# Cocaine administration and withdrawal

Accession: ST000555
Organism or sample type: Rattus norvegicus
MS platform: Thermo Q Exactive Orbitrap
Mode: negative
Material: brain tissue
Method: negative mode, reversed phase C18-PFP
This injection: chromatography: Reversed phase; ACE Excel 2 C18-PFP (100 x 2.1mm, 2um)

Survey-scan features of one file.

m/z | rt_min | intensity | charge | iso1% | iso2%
570.8 | 0.64 | 1.4e4 | - | - | -
498.8 | 0.64 | 1.4e4 | - | - | -
457.8 | 0.65 | 3.6e4 | - | - | -
329.9 | 0.65 | 3.5e4 | - | - | -
865.0 | 0.65 | 3.4e4 | - | - | -
847.6 | 0.65 | 3.2e4 | - | - | -
224.0 | 0.65 | 3.1e4 | - | - | -
419.8 | 0.65 | 3.1e4 | - | - | -
466.9 | 0.65 | 3.1e4 | 1 | 45 | -
320.0 | 0.65 | 3.1e4 | - | - | -
472.8 | 0.65 | 2.9e4 | - | - | -
836.6 | 0.65 | 2.9e4 | 1 | 70 | -
680.8 | 0.65 | 2.8e4 | - | - | -
700.1 | 0.65 | 2.8e4 | - | - | -
561.7 | 0.65 | 2.7e4 | - | - | -
735.7 | 0.65 | 2.7e4 | - | - | -
834.9 | 0.65 | 2.6e4 | 1 | 62 | -
620.8 | 0.65 | 2.6e4 | - | - | -
504.0 | 0.65 | 2.6e4 | - | - | -
489.8 | 0.65 | 2.6e4 | - | - | -
609.8 | 0.65 | 2.6e4 | - | - | -
690.8 | 0.65 | 2.6e4 | - | - | -
760.7 | 0.65 | 2.5e4 | - | - | -
757.8 | 0.65 | 2.5e4 | - | - | -
801.7 | 0.65 | 2.5e4 | - | - | -
445.0 | 0.65 | 2.5e4 | - | - | -
282.1 | 0.65 | 2.4e4 | - | - | -
817.8 | 0.65 | 2.4e4 | - | - | -
495.0 | 0.65 | 2.3e4 | - | - | -
683.7 | 0.65 | 2.3e4 | - | - | -
985.6 | 0.65 | 2.3e4 | - | - | -
930.6 | 0.65 | 2.3e4 | - | - | -
704.2 | 0.65 | 2.3e4 | - | - | -
461.5 | 0.65 | 2.3e4 | - | - | -
569.6 | 0.65 | 2.2e4 | - | - | -
199.0 | 0.65 | 2.2e4 | - | - | -
868.2 | 0.65 | 2.2e4 | - | - | -
702.4 | 0.65 | 2.2e4 | - | - | -
517.9 | 0.65 | 2.2e4 | - | - | -
508.0 | 0.65 | 2.2e4 | - | - | -
663.6 | 0.65 | 2.2e4 | - | - | -
474.8 | 0.65 | 2.2e4 | - | - | -
869.3 | 0.65 | 2.2e4 | - | - | -
439.9 | 0.65 | 2.1e4 | - | - | -
651.9 | 0.65 | 2.1e4 | - | - | -
728.8 | 0.65 | 2.1e4 | - | - | -
604.0 | 0.65 | 2.1e4 | - | - | -
737.8 | 0.65 | 2.0e4 | - | - | -
295.9 | 0.65 | 2.0e4 | - | - | -
687.1 | 0.65 | 1.9e4 | - | - | -
853.2 | 0.65 | 1.9e4 | - | - | -
521.0 | 0.65 | 1.9e4 | - | - | -
732.5 | 0.65 | 1.9e4 | - | - | -
445.9 | 0.65 | 1.8e4 | - | - | -
544.8 | 0.65 | 1.8e4 | - | - | -
966.0 | 0.65 | 1.8e4 | - | - | -
726.8 | 0.65 | 1.8e4 | - | - | -
956.7 | 0.65 | 1.8e4 | - | - | -
586.9 | 0.65 | 1.7e4 | - | - | -
780.5 | 0.65 | 1.7e4 | - | - | -
872.8 | 0.65 | 1.7e4 | - | - | -
951.6 | 0.65 | 1.7e4 | - | - | -
523.0 | 0.65 | 1.7e4 | - | - | -
823.7 | 0.65 | 1.7e4 | - | - | -
581.0 | 0.65 | 1.6e4 | - | - | -
202.1 | 0.65 | 1.6e4 | - | - | -
935.0 | 0.65 | 1.6e4 | - | - | -
887.0 | 0.65 | 1.5e4 | - | - | -
587.9 | 0.65 | 1.5e4 | - | - | -
718.7 | 0.65 | 1.5e4 | - | - | -
485.8 | 0.65 | 1.4e4 | - | - | -
468.9 | 0.65 | 1.4e4 | - | - | -
488.0 | 0.65 | 1.3e4 | - | - | -
939.9 | 0.65 | 3.9e4 | - | - | -
393.3 | 0.65 | 3.8e4 | - | - | -
275.1 | 0.65 | 3.8e4 | - | - | -
422.9 | 0.65 | 3.7e4 | - | - | -
844.3 | 0.65 | 3.6e4 | - | - | -
594.7 | 0.65 | 3.3e4 | - | - | -
972.7 | 0.65 | 3.3e4 | - | - | -
861.1 | 0.65 | 3.1e4 | 1 | 51 | -
716.9 | 0.65 | 3.0e4 | - | - | -
928.8 | 0.65 | 3.0e4 | 1 | 57 | -
344.8 | 0.65 | 2.9e4 | - | - | -
473.9 | 0.65 | 2.9e4 | - | - | -
400.0 | 0.65 | 2.8e4 | - | - | -
920.7 | 0.65 | 2.8e4 | 1 | 56 | -
595.9 | 0.65 | 2.7e4 | - | - | -
945.9 | 0.65 | 2.7e4 | - | - | -
416.1 | 0.65 | 2.6e4 | - | - | -
841.7 | 0.65 | 2.5e4 | - | - | -
429.1 | 0.65 | 2.4e4 | - | - | -
785.1 | 0.65 | 2.3e4 | - | - | -
623.7 | 0.65 | 2.3e4 | - | - | -
638.6 | 0.65 | 2.2e4 | - | - | -
591.8 | 0.65 | 2.1e4 | - | - | -
858.2 | 0.65 | 2.1e4 | - | - | -
627.3 | 0.65 | 2.1e4 | - | - | -
667.4 | 0.65 | 2.0e4 | - | - | -
839.7 | 0.65 | 2.0e4 | 1 | 65 | -
